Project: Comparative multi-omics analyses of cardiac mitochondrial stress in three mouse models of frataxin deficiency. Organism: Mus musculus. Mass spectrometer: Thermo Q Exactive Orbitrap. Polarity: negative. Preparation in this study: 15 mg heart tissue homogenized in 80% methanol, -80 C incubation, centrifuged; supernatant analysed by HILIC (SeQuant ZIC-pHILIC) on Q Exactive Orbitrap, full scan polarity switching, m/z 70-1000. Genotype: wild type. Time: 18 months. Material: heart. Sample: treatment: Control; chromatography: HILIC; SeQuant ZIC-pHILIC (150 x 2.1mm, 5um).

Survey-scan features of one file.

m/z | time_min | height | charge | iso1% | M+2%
125.900 | 4.50 | 7.2e4 | - | - | -
127.897 | 4.50 | 2.5e4 | - | - | -
147.947 | 4.52 | 7.6e4 | - | - | -
149.945 | 4.52 | 5.4e4 | - | - | -
146.909 | 4.52 | 4.7e4 | - | - | -
172.098 | 4.59 | 3.6e4 | - | - | -
151.009 | 4.59 | 2.6e4 | - | - | -
227.067 | 4.61 | 1.9e5 | 1 | 11 | -
263.044 | 4.63 | 2.0e5 | 1 | 10 | 35
287.089 | 4.63 | 1.0e5 | 1 | 15 | -
290.063 | 4.63 | 8.2e4 | - | - | -
485.178 | 4.63 | 6.7e4 | 1 | 22 | -
261.134 | 4.63 | 3.8e4 | - | - | -
151.021 | 4.63 | 2.5e4 | - | - | -
179.035 | 4.66 | 7.9e4 | - | - | -
183.066 | 4.68 | 5.2e4 | - | - | -
122.025 | 4.70 | 1.3e5 | - | - | -
109.000 | 4.70 | 4.8e4 | - | - | -
119.031 | 4.70 | 2.6e4 | - | - | -
210.044 | 4.72 | 3.5e5 | 1 | 7 | 6
193.023 | 4.72 | 2.6e4 | - | - | -
125.900 | 4.79 | 2.5e4 | - | - | -
155.002 | 4.81 | 3.0e5 | - | - | -
158.082 | 4.84 | 1.3e5 | 1 | 9 | -
147.066 | 4.84 | 3.5e4 | - | - | -
203.093 | 4.86 | 2.9e4 | - | - | -
194.049 | 4.86 | 2.8e4 | - | - | -
138.988 | 4.90 | 3.0e4 | - | - | -
192.067 | 4.93 | 2.1e5 | 1 | 11 | -
206.086 | 4.95 | 9.3e4 | - | - | -
149.989 | 4.95 | 5.8e4 | - | - | -
237.092 | 4.97 | 2.6e4 | - | - | -
315.106 | 4.99 | 2.9e4 | - | - | -
149.001 | 5.02 | 8.6e4 | - | - | -
125.900 | 5.02 | 2.9e4 | - | - | -
131.071 | 5.04 | 1.1e5 | - | - | -
192.991 | 5.04 | 5.1e4 | - | - | -
159.103 | 5.04 | 4.1e4 | - | - | -
188.002 | 5.06 | 7.5e4 | - | - | -
161.082 | 5.06 | 3.2e4 | - | - | -
228.070 | 5.08 | 3.2e4 | - | - | -
87.045 | 5.15 | 3.1e5 | 1 | 5 | -
372.164 | 5.15 | 4.9e4 | - | - | -
246.171 | 5.15 | 4.8e4 | - | - | -
154.037 | 5.15 | 3.4e4 | - | - | -
158.119 | 5.17 | 9.5e4 | - | - | -
290.161 | 5.17 | 8.1e4 | 1 | 20 | -
169.048 | 5.17 | 7.5e4 | - | - | -
186.150 | 5.17 | 7.2e4 | - | - | -
230.140 | 5.17 | 5.5e4 | - | - | -
149.946 | 5.17 | 3.5e4 | - | - | -
202.109 | 5.19 | 3.7e4 | - | - | -
149.028 | 5.21 | 3.1e4 | - | - | -
100.961 | 5.25 | 5.9e4 | - | - | -
122.025 | 5.28 | 1.3e5 | - | - | -
190.054 | 5.28 | 8.7e4 | - | - | -
168.005 | 5.28 | 6.3e4 | - | - | -
149.010 | 5.28 | 4.2e4 | - | - | -
125.900 | 5.28 | 3.1e4 | - | - | -
348.093 | 5.30 | 8.3e4 | - | - | -
533.186 | 5.30 | 7.8e4 | 1 | 28 | -
430.096 | 5.30 | 4.6e4 | - | - | -
408.114 | 5.30 | 4.4e4 | - | - | -
541.172 | 5.30 | 3.9e4 | - | - | -
267.109 | 5.30 | 3.6e4 | - | - | -
116.973 | 5.32 | 1.9e5 | - | - | -
223.020 | 5.32 | 1.9e5 | - | - | -
312.095 | 5.32 | 1.3e5 | 1 | 16 | -
345.016 | 5.32 | 3.8e4 | - | - | -
408.101 | 5.32 | 2.6e4 | - | - | -
149.988 | 5.34 | 6.7e4 | - | - | -
305.023 | 5.34 | 6.5e4 | - | - | -
198.976 | 5.34 | 3.3e4 | - | - | -
141.011 | 5.34 | 2.9e4 | - | - | -
119.031 | 5.34 | 2.8e4 | - | - | -
178.051 | 5.36 | 3.3e5 | 1 | 10 | -
352.946 | 5.38 | 2.9e4 | - | - | -
152.072 | 5.38 | 2.8e4 | - | - | -
122.025 | 5.41 | 1.4e5 | - | - | -
125.900 | 5.41 | 3.1e4 | - | - | -
155.002 | 5.43 | 2.9e5 | - | - | -
133.992 | 5.43 | 5.5e4 | - | - | -
134.042 | 5.43 | 3.6e4 | - | - | -
170.024 | 5.45 | 1.7e5 | - | - | -
263.012 | 5.45 | 6.2e4 | - | - | -
141.023 | 5.45 | 2.7e4 | - | - | -
150.043 | 5.45 | 2.6e4 | - | - | -
286.974 | 5.47 | 4.7e4 | - | - | -
197.043 | 5.49 | 2.3e5 | 1 | 7 | -
172.021 | 5.49 | 5.8e4 | - | - | -
109.001 | 5.52 | 4.5e4 | - | - | -
153.982 | 5.54 | 5.6e4 | - | - | -
218.049 | 5.56 | 9.8e4 | 1 | 15 | -
118.970 | 5.56 | 6.8e4 | - | - | -
194.906 | 5.56 | 3.0e4 | - | - | -
334.187 | 5.56 | 2.9e4 | - | - | -
143.991 | 5.58 | 1.2e5 | - | - | -
204.971 | 5.58 | 8.9e4 | - | - | -
125.900 | 5.58 | 2.6e4 | - | - | -
328.984 | 5.61 | 5.6e4 | - | - | -
447.035 | 5.63 | 4.3e4 | - | - | -
189.034 | 5.63 | 2.7e4 | - | - | -
141.011 | 5.63 | 2.6e4 | - | - | -
188.072 | 5.65 | 5.9e4 | - | - | -
220.945 | 5.65 | 2.8e4 | - | - | -
183.007 | 5.67 | 4.6e4 | - | - | -
210.008 | 5.67 | 4.2e4 | - | - | -
155.002 | 5.71 | 2.9e5 | - | - | -
122.025 | 5.71 | 1.3e5 | - | - | -
246.981 | 5.71 | 1.2e5 | - | - | -
125.900 | 5.71 | 3.4e4 | - | - | -
202.072 | 5.71 | 2.7e4 | - | - | -
129.056 | 5.74 | 3.0e5 | 1 | 7 | -
113.049 | 5.74 | 5.7e4 | - | - | -
231.135 | 5.74 | 5.5e4 | - | - | -
176.981 | 5.74 | 2.9e4 | - | - | -
194.049 | 5.76 | 1.5e5 | - | - | -
146.028 | 5.76 | 2.5e4 | - | - | -
176.039 | 5.78 | 3.0e5 | - | - | -
181.009 | 5.80 | 1.7e5 | - | - | -
122.025 | 5.80 | 1.3e5 | - | - | -
125.900 | 5.82 | 2.5e4 | - | - | -
144.067 | 5.87 | 2.6e5 | 1 | 7 | -
264.145 | 5.87 | 4.1e4 | - | - | -
147.066 | 5.98 | 7.6e4 | - | - | -
383.024 | 5.98 | 4.6e4 | - | - | -
194.013 | 6.00 | 5.6e4 | - | - | -
158.119 | 6.00 | 2.8e4 | - | - | -
251.079 | 6.00 | 2.8e4 | - | - | -
155.002 | 6.02 | 3.2e5 | - | - | -
407.068 | 6.02 | 1.9e5 | 1 | 17 | -
244.060 | 6.02 | 5.8e4 | - | - | -
509.114 | 6.02 | 5.6e4 | - | - | -
591.118 | 6.02 | 4.9e4 | - | - | -
109.000 | 6.02 | 4.6e4 | - | - | -
407.056 | 6.02 | 4.3e4 | - | - | -
454.150 | 6.02 | 4.1e4 | - | - | -
141.011 | 6.02 | 2.8e4 | - | - | -
423.043 | 6.02 | 2.5e4 | - | - | -
133.992 | 6.04 | 3.3e5 | - | - | -
487.132 | 6.04 | 2.3e5 | 1 | 20 | -
122.025 | 6.04 | 1.4e5 | - | - | -
301.021 | 6.04 | 1.0e5 | - | - | -
200.056 | 6.04 | 9.7e4 | - | - | -
289.068 | 6.04 | 9.4e4 | - | - | -
429.050 | 6.04 | 8.3e4 | - | - | -
341.039 | 6.04 | 5.4e4 | - | - | -
385.074 | 6.04 | 5.1e4 | - | - | -
119.031 | 6.04 | 3.1e4 | - | - | -
385.087 | 6.04 | 2.8e4 | - | - | -
114.936 | 6.06 | 1.2e5 | - | - | -
378.061 | 6.06 | 8.7e4 | - | - | -
347.047 | 6.06 | 8.3e4 | - | - | -
149.988 | 6.06 | 5.7e4 | - | - | -
456.072 | 6.06 | 2.8e4 | - | - | -
280.037 | 6.06 | 2.7e4 | - | - | -
180.034 | 6.08 | 1.7e5 | - | - | -
243.075 | 6.08 | 6.7e4 | - | - | -
328.040 | 6.08 | 4.7e4 | - | - | -
424.102 | 6.08 | 4.5e4 | - | - | -
360.998 | 6.08 | 3.1e4 | - | - | -
489.057 | 6.08 | 2.8e4 | - | - | -
553.214 | 6.11 | 3.0e4 | - | - | -
299.161 | 6.11 | 2.9e4 | - | - | -
195.087 | 6.13 | 1.4e5 | - | - | -
341.085 | 6.13 | 6.7e4 | - | - | -
219.015 | 6.13 | 4.3e4 | - | - | -
481.194 | 6.13 | 3.1e4 | - | - | -
85.029 | 6.15 | 1.5e5 | - | - | -
122.025 | 6.15 | 1.3e5 | - | - | -
151.061 | 6.15 | 8.6e4 | - | - | -
413.168 | 6.17 | 4.3e4 | - | - | -
212.002 | 6.19 | 3.0e5 | 1 | 9 | -
213.125 | 6.19 | 2.4e5 | 1 | 13 | -
245.078 | 6.19 | 7.3e4 | - | - | -
263.117 | 6.19 | 6.6e4 | - | - | -
273.146 | 6.19 | 6.5e4 | - | - | -
149.989 | 6.19 | 5.8e4 | - | - | -
168.005 | 6.19 | 5.5e4 | - | - | -
400.198 | 6.19 | 4.7e4 | - | - | -
248.058 | 6.19 | 3.2e4 | - | - | -
305.099 | 6.19 | 3.0e4 | - | - | -
146.908 | 6.21 | 1.5e5 | - | - | -
148.907 | 6.21 | 6.9e4 | - | - | -
177.023 | 6.21 | 5.5e4 | - | - | -
168.067 | 6.21 | 4.4e4 | - | - | -
155.002 | 6.23 | 3.4e5 | - | - | -
138.056 | 6.23 | 9.9e4 | - | - | -
281.054 | 6.23 | 2.9e4 | - | - | -
231.099 | 6.23 | 2.6e4 | - | - | -
223.076 | 6.25 | 6.6e4 | - | - | -
141.011 | 6.25 | 2.7e4 | - | - | -
125.047 | 6.27 | 5.6e4 | - | - | -
122.025 | 6.29 | 1.4e5 | - | - | -
137.010 | 6.29 | 4.2e4 | - | - | -
217.119 | 6.32 | 4.1e4 | - | - | -
183.007 | 6.34 | 2.1e5 | - | - | -
134.895 | 6.34 | 2.0e5 | - | - | -
220.009 | 6.34 | 1.3e5 | - | - | -
185.004 | 6.34 | 7.3e4 | - | - | -
136.892 | 6.34 | 5.9e4 | - | - | -
109.000 | 6.34 | 4.4e4 | - | - | -
148.033 | 6.34 | 4.1e4 | - | - | -
118.918 | 6.36 | 3.5e5 | - | - | -
210.983 | 6.36 | 1.8e5 | 1 | 7 | -
116.929 | 6.36 | 1.6e5 | - | - | -
274.993 | 6.36 | 4.7e4 | - | - | -
173.005 | 6.36 | 4.4e4 | - | - | -
209.989 | 6.36 | 4.0e4 | - | - | -
239.016 | 6.36 | 3.7e4 | - | - | -
309.026 | 6.36 | 2.7e4 | - | - | -
336.993 | 6.36 | 2.5e4 | - | - | -
88.988 | 6.36 | 2.5e4 | - | - | -
321.019 | 6.38 | 2.0e5 | 1 | 12 | -
192.990 | 6.38 | 1.7e5 | - | - | -
171.008 | 6.38 | 1.5e5 | - | - | -
375.055 | 6.38 | 1.2e5 | - | - | -
157.013 | 6.38 | 1.1e5 | - | - | -
359.046 | 6.38 | 9.1e4 | 1 | 20 | -
136.028 | 6.38 | 7.8e4 | - | - | -
381.028 | 6.38 | 5.1e4 | - | - | -
397.037 | 6.38 | 4.1e4 | - | - | -
403.022 | 6.38 | 4.1e4 | - | - | -
457.059 | 6.38 | 4.0e4 | - | - | -
296.975 | 6.38 | 3.6e4 | - | - | -
346.119 | 6.38 | 3.3e4 | - | - | -
98.967 | 6.40 | 1.4e5 | - | - | -
213.088 | 6.40 | 9.9e4 | - | - | -
194.987 | 6.40 | 5.5e4 | - | - | -
277.043 | 6.40 | 4.0e4 | - | - | -
315.011 | 6.40 | 3.4e4 | - | - | -
428.122 | 6.40 | 2.7e4 | - | - | -
210.044 | 6.45 | 3.4e4 | - | - | -
133.052 | 6.47 | 6.4e4 | - | - | -
365.032 | 6.51 | 1.0e5 | 1 | 20 | -
345.016 | 6.51 | 4.3e4 | - | - | -
258.146 | 6.51 | 2.7e4 | - | - | -
204.971 | 6.54 | 7.2e4 | - | - | -
263.012 | 6.54 | 6.6e4 | - | - | -
194.906 | 6.54 | 5.7e4 | - | - | -
447.035 | 6.54 | 5.3e4 | 1 | 26 | -
226.083 | 6.54 | 3.4e4 | - | - | -
101.981 | 6.54 | 3.1e4 | - | - | -
283.029 | 6.56 | 1.6e5 | 1 | 17 | -
275.089 | 6.56 | 1.5e5 | 1 | 10 | -
119.947 | 6.56 | 5.2e4 | - | - | -
328.984 | 6.56 | 4.5e4 | - | - | -
286.974 | 6.56 | 3.6e4 | - | - | -
141.012 | 6.56 | 2.9e4 | - | - | -
143.991 | 6.58 | 1.0e5 | - | - | -
204.034 | 6.58 | 8.1e4 | - | - | -
352.105 | 6.60 | 6.8e4 | - | - | -
387.026 | 6.60 | 3.7e4 | - | - | -
262.955 | 6.60 | 3.0e4 | - | - | -
187.109 | 6.60 | 2.9e4 | - | - | -
305.023 | 6.62 | 9.0e4 | - | - | -
285.026 | 6.62 | 2.7e4 | - | - | -
253.093 | 6.65 | 1.6e5 | 1 | 10 | -
229.048 | 6.65 | 2.4e4 | - | - | -
167.046 | 6.67 | 1.5e5 | 1 | 11 | -
162.023 | 6.67 | 8.4e4 | - | - | -
192.034 | 6.71 | 1.4e5 | - | - | -
122.025 | 6.71 | 1.4e5 | - | - | -
158.046 | 6.71 | 1.2e5 | - | - | -
222.030 | 6.71 | 9.1e4 | - | - | -
272.125 | 6.71 | 5.9e4 | - | - | -
149.988 | 6.71 | 4.5e4 | - | - | -
470.089 | 6.71 | 3.8e4 | - | - | -
246.075 | 6.73 | 2.9e5 | 1 | 11 | -
146.966 | 6.73 | 2.9e5 | - | - | -
351.133 | 6.73 | 1.0e5 | 1 | 20 | -
306.083 | 6.73 | 7.3e4 | 1 | 24 | -
328.078 | 6.73 | 4.7e4 | - | - | -
320.171 | 6.73 | 3.4e4 | - | - | -
249.049 | 6.75 | 1.9e5 | - | - | -
147.045 | 6.75 | 1.2e5 | - | - | -
204.064 | 6.75 | 6.6e4 | - | - | -
388.087 | 6.75 | 6.0e4 | 1 | 26 | -
194.049 | 6.75 | 4.4e4 | - | - | -
242.007 | 6.75 | 4.0e4 | - | - | -
149.946 | 6.75 | 3.2e4 | - | - | -
224.028 | 6.75 | 2.6e4 | - | - | -
254.015 | 6.77 | 6.3e4 | - | - | -
208.935 | 6.77 | 3.2e4 | - | - | -
248.054 | 6.77 | 3.1e4 | - | - | -
172.958 | 6.82 | 8.3e4 | - | - | -
103.004 | 6.82 | 7.4e4 | - | - | -
146.082 | 6.84 | 8.7e4 | - | - | -
154.026 | 6.84 | 3.6e4 | - | - | -
426.136 | 6.84 | 3.3e4 | - | - | -
142.996 | 6.86 | 5.4e4 | - | - | -
296.617 | 6.86 | 3.8e4 | - | - | -
235.072 | 6.86 | 3.7e4 | - | - | -
163.018 | 6.88 | 7.0e4 | - | - | -
338.088 | 6.88 | 6.6e4 | - | - | -
180.016 | 6.88 | 5.5e4 | - | - | -
202.018 | 6.88 | 4.6e4 | - | - | -
265.031 | 6.88 | 2.5e4 | - | - | -
257.089 | 6.88 | 2.5e4 | - | - | -
201.088 | 6.90 | 2.8e5 | 1 | 8 | -
344.133 | 6.90 | 2.0e5 | - | - | -
186.077 | 6.90 | 6.5e4 | - | - | -
260.060 | 6.90 | 6.0e4 | - | - | -
183.027 | 6.90 | 3.3e4 | - | - | -
141.011 | 6.90 | 3.1e4 | - | - | -
631.231 | 6.90 | 3.1e4 | - | - | -
404.141 | 6.90 | 2.9e4 | - | - | -
157.062 | 6.90 | 2.7e4 | - | - | -
127.040 | 6.92 | 1.8e5 | - | - | -
205.029 | 6.92 | 5.7e4 | - | - | -
118.051 | 6.92 | 5.0e4 | - | - | -
137.987 | 6.92 | 4.5e4 | - | - | -
130.082 | 6.92 | 4.4e4 | - | - | -
549.228 | 6.92 | 4.1e4 | - | - | -
238.109 | 6.92 | 3.2e4 | - | - | -
168.041 | 6.92 | 2.8e4 | - | - | -
144.038 | 6.92 | 2.5e4 | - | - | -
750.364 | 6.92 | 2.5e4 | - | - | -
169.012 | 6.94 | 9.4e4 | - | - | -
302.136 | 6.94 | 7.2e4 | - | - | -
130.082 | 6.94 | 7.0e4 | - | - | -
217.083 | 6.94 | 6.0e4 | - | - | -
154.037 | 6.94 | 5.3e4 | - | - | -
245.072 | 6.94 | 3.9e4 | - | - | -
168.034 | 6.94 | 3.3e4 | - | - | -
343.115 | 6.94 | 3.1e4 | - | - | -
133.014 | 6.94 | 3.0e4 | - | - | -
244.130 | 6.94 | 2.9e4 | - | - | -
261.073 | 6.94 | 2.6e4 | - | - | -
668.361 | 6.96 | 1.3e5 | 1 | 31 | -
304.104 | 6.96 | 9.2e4 | - | - | -
188.093 | 6.96 | 7.4e4 | - | - | -
253.119 | 6.96 | 3.8e4 | - | - | -
174.077 | 6.96 | 3.7e4 | - | - | -
873.454 | 6.96 | 3.6e4 | - | - | -
220.119 | 6.96 | 3.6e4 | - | - | -
871.477 | 6.96 | 3.2e4 | - | - | -
187.061 | 6.96 | 3.2e4 | - | - | -
242.071 | 6.96 | 2.9e4 | - | - | -
372.128 | 6.96 | 2.5e4 | - | - | -
218.140 | 6.98 | 3.2e5 | 1 | 11 | -
237.124 | 6.98 | 2.3e5 | 1 | 15 | -
212.090 | 6.98 | 1.6e5 | - | - | -
94.981 | 6.98 | 1.2e5 | - | - | -
226.075 | 6.98 | 1.2e5 | - | - | -
670.341 | 6.98 | 1.1e5 | 1 | 32 | -
465.245 | 6.98 | 9.6e4 | 1 | 24 | -
547.249 | 6.98 | 6.5e4 | - | - | -
752.343 | 6.98 | 5.2e4 | 1 | 47 | -
131.084 | 6.98 | 4.6e4 | - | - | -
284.112 | 6.98 | 4.6e4 | - | - | -
272.099 | 6.98 | 4.3e4 | - | - | -
955.457 | 6.98 | 3.2e4 | - | - | -
248.114 | 6.98 | 2.5e4 | - | - | -
208.028 | 7.00 | 3.2e5 | 1 | 7 | -
110.976 | 7.00 | 1.8e5 | - | - | -
144.030 | 7.00 | 9.9e4 | - | - | -
213.088 | 7.00 | 4.5e4 | - | - | -
144.103 | 7.00 | 3.6e4 | - | - | -
141.011 | 7.00 | 3.3e4 | - | - | -
119.031 | 7.00 | 3.1e4 | - | - | -
345.136 | 7.00 | 2.8e4 | - | - | -
122.025 | 7.02 | 1.6e5 | - | - | -
325.108 | 7.02 | 1.2e5 | - | - | -
239.140 | 7.02 | 7.9e4 | - | - | -
173.093 | 7.02 | 7.2e4 | - | - | -
189.034 | 7.02 | 6.1e4 | - | - | -
167.979 | 7.02 | 4.5e4 | - | - | -
215.104 | 7.02 | 4.4e4 | - | - | -
293.176 | 7.02 | 3.8e4 | - | - | -
346.112 | 7.02 | 2.5e4 | - | - | -
160.061 | 7.04 | 1.2e5 | - | - | -
151.007 | 7.04 | 6.2e4 | - | - | -
170.997 | 7.04 | 6.0e4 | - | - | -
184.098 | 7.04 | 4.5e4 | - | - | -
170.083 | 7.04 | 3.3e4 | - | - | -
185.046 | 7.04 | 3.2e4 | - | - | -
673.305 | 7.04 | 2.7e4 | - | - | -
132.012 | 7.07 | 3.5e5 | - | - | -
130.051 | 7.07 | 3.0e5 | - | - | -
133.052 | 7.07 | 4.8e4 | - | - | -
119.039 | 7.07 | 3.6e4 | - | - | -
141.023 | 7.07 | 3.2e4 | - | - | -
354.050 | 7.07 | 3.2e4 | - | - | -
470.189 | 7.09 | 1.3e5 | 1 | 24 | -
552.192 | 7.09 | 9.9e4 | 1 | 22 | -
181.009 | 7.09 | 5.0e4 | - | - | -
204.034 | 7.09 | 3.5e4 | - | - | -
634.196 | 7.09 | 3.3e4 | - | - | -
138.031 | 7.11 | 3.0e4 | - | - | -
109.001 | 7.11 | 2.9e4 | - | - | -
305.023 | 7.11 | 2.6e4 | - | - | -
307.105 | 7.11 | 2.5e4 | - | - | -
176.093 | 7.13 | 3.2e5 | 1 | 9 | -
118.918 | 7.13 | 1.5e5 | - | - | -
146.966 | 7.13 | 1.1e5 | - | - | -
448.114 | 7.13 | 3.7e4 | - | - | -
760.252 | 7.13 | 3.2e4 | - | - | -
269.026 | 7.13 | 2.5e4 | - | - | -
384.153 | 7.15 | 8.8e4 | - | - | -
